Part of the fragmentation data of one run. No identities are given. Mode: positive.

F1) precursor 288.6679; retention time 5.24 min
86.0949:10 91.0558:13 102.0924:10 104.1059:11 125.0007:39 133.1019:6 140.9856:17 142.9809:7 143.0004:9 146.9726:11 146.9928:6 154.9955:6 170.9139:8 178.9202:8 181.0240:14 184.0743:58 185.0767:7 188.9262:24 196.9305:17 206.9335:12 211.9458:9 214.9398:91 231.9286:10 232.9526:18 233.9256:8 237.9936:38 240.0952:10 240.9574:17 252.9571:13 256.0044:100 258.0076:14 260.0062:7 270.9657:8 272.9915:25 274.0151:19 274.9858:10

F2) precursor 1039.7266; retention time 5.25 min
104.1068:11 184.0735:24 185.0766:1 502.3305:5 503.3329:2 520.3394:100 521.3428:26 522.3453:5 534.3547:1 542.3225:1

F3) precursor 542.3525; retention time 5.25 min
86.0959:3 104.1064:38 105.1098:2 124.9997:4 146.9814:21 164.9931:1 176.9933:1 184.0733:100 185.0767:3 258.1119:2 337.2054:2 337.2732:14 338.2784:3 359.2566:1 439.2220:2 473.1979:2 483.2482:93 484.2519:23 485.2551:4 502.3284:2 526.3305:3

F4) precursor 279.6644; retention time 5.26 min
86.0963:14 95.0859:7 98.9760:4 104.1061:53 105.1115:4 109.1014:4 112.9892:19 118.9196:9 124.9995:33 131.0013:8 136.9314:14 149.0096:13 154.9430:11 162.9464:19 163.0169:6 172.9524:24 180.9567:13 181.0270:4 182.0318:3 184.0732:100 185.0790:10 190.9632:60 192.9617:7 198.9679:19 208.9749:4 210.9660:7 214.9628:8 216.9785:55 217.9872:3 218.9798:3 228.9781:18 234.9939:4 239.9919:4 244.0313:5 246.9898:4 258.0453:10

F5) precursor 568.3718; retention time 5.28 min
86.0962:3 95.0836:1 104.1063:27 105.1090:3 124.9990:5 146.9806:7 161.1284:1 184.0217:1 184.0737:100 185.0772:5 186.0800:1 205.1226:1 258.1107:3 463.2187:2 507.2485:26 508.2518:11 509.2585:2 550.3269:3 551.3202:2 566.3133:2

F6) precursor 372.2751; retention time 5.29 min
85.0295:20 103.0532:12 107.0468:8 107.0850:10 109.0973:5 117.0705:8 119.0844:5 121.0644:7 121.1011:8 123.0439:100 124.0473:9 131.0481:41 133.0641:4 135.0448:5 137.0240:26 137.0604:7 144.0824:4 145.0636:15 147.0452:4 147.1190:5 149.0598:38 157.0663:5 159.1151:4 161.0620:8 163.0740:15 171.0816:11 173.0635:8 175.0739:13 187.0726:6 189.0876:5 203.1005:4 240.2641:5 247.9305:8 269.9315:5 271.1680:6 313.2398:12

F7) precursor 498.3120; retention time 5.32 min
85.1016:2 88.0392:4 98.0942:2 98.9834:7 106.0273:2 106.0472:3 123.1128:2 142.0889:2 144.0793:21 145.0828:3 155.0100:14 165.0931:3 173.0220:12 184.0433:2 184.0764:9 205.1220:2 239.2356:5 240.2409:2 260.0609:2 278.2244:2 280.2618:3 313.2189:2 313.2742:100 314.2786:22 315.2798:3 325.2776:2 326.2699:9 327.2747:3 336.2918:4 337.2710:2 348.2852:3 379.3108:6 393.2428:2 407.1926:3 479.2533:3 495.2933:3

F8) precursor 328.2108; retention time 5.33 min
103.0536:57 105.0667:3 131.0493:100 132.0523:8 148.9988:3 152.1056:7 161.0604:20 187.0799:4 201.0916:4 210.9670:3 229.1224:3

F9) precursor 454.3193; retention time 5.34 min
95.0846:3 98.9813:3 109.0998:3 111.1179:2 117.0908:1 123.1177:2 133.1005:2 135.0811:2 137.0579:2 137.1317:2 149.1318:1 155.0106:17 159.1164:2 161.1349:1 169.1150:2 175.1128:2 177.1632:1 185.0520:1 187.1513:1 189.1284:1 191.1077:2 201.1678:1 203.1424:2 203.1793:2 214.1167:2 221.2212:1 229.0440:1 239.2372:5 240.2408:1 257.2483:13 275.2613:3 282.2791:8 283.2942:1 313.2739:100 314.2783:19 315.2805:2

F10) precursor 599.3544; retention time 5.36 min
95.0825:2 97.1003:1 98.9838:7 109.1020:3 111.1163:1 121.0996:2 122.1077:1 135.1172:3 149.1300:3 151.1504:2 155.0124:14 163.0597:1 163.1490:1 165.1650:1 173.0207:4 175.1476:1 187.1494:1 189.1648:2 247.2412:2 261.0352:4 265.2557:6 266.2523:2 288.1641:1 335.0719:4 339.2899:100 340.2924:20 341.3012:2 476.3145:2

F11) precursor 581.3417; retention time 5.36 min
81.0651:3 97.0905:3 98.9820:8 99.0385:3 104.1058:5 111.0807:6 121.0989:5 123.1205:5 127.1041:4 135.1140:7 149.1302:12 151.0737:4 155.0107:100 156.0121:6 157.1012:3 173.0190:3 177.1601:4 181.1624:3 187.1450:4 243.0291:3 247.2428:12 250.1197:3 265.2512:12 266.2599:4 317.0638:9 339.2902:26 340.2982:14 399.1666:5 401.2854:4 459.2776:3

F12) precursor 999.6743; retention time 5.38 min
161.1317:15 163.1482:15 173.1320:23 175.1497:19 185.1320:14 187.1476:71 189.1269:13 189.1657:31 191.1440:24 191.1797:39 199.1502:17 201.1645:61 202.1676:11 203.1443:14 203.1796:44 221.1517:12 235.1334:88 247.1718:17 391.2989:50 392.3047:14 393.3116:15 407.2937:11 409.3098:29 417.2788:11 419.2965:21 435.2889:37 437.3041:100 438.3091:33 439.3177:35 451.2873:14 453.2991:29 455.3162:37 456.3209:11 471.3100:17 481.2957:49 482.2944:13

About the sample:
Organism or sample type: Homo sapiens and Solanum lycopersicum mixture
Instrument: maXis
Preparation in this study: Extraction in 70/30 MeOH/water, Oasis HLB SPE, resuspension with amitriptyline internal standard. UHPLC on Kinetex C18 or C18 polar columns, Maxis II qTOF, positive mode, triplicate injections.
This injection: serum percent: 25; extract: 70/30 methanol/water, SPE Oasis HLB; material: mixture of human serum (NIST SRM 1950), human fecal extracts and tomato seedling extract
Data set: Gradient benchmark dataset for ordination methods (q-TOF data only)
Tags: Non targeted LC-MS/MS, metabolomics, Benchmarking dataset, Gradient benchmarking dataset, Pyramid benchmarking dataset
